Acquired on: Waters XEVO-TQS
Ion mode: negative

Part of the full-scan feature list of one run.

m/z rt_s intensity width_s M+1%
398.899 668 2.9e6 18 -
296.922 668 2.5e6 24 -
480.259 668 2.3e6 61 -
293.081 668 2.3e6 13 -
576.020 668 2.1e6 74 -
269.010 668 1.6e6 16 -
281.237 668 1.5e6 18 -
450.173 670 1.2e7 184 -
480.003 670 2.2e6 24 -
267.025 670 1.9e6 26 -
451.710 673 2.7e6 84 -
399.091 673 2.3e6 26 -
632.028 673 2.0e6 34 -
425.208 673 1.8e6 37 -
576.148 673 1.7e6 66 -
425.272 673 1.5e6 34 -
221.060 673 1.4e6 26 -
451.006 676 4.2e6 129 -
480.387 676 3.0e6 34 -
451.966 676 2.9e6 66 -
498.759 676 2.8e6 79 -
452.478 676 2.5e6 53 -
499.079 676 2.1e6 45 -
155.246 676 1.8e6 26 -
292.697 676 1.8e6 32 -
267.089 676 1.6e6 58 -
176.758 676 1.5e6 16 -
156.463 676 1.2e6 24 -
451.454 678 4.6e6 126 -
255.886 678 4.3e6 145 -
324.705 678 3.5e6 61 -
479.747 678 2.8e6 40 -
451.902 678 2.6e6 37 -
421.368 678 2.6e6 84 -
179.895 678 2.4e6 113 -
604.248 678 1.7e6 18 -
449.853 681 1.1e7 158 -
477.763 681 6.4e6 103 -
498.567 681 2.7e6 26 -
338.917 681 2.4e6 55 -
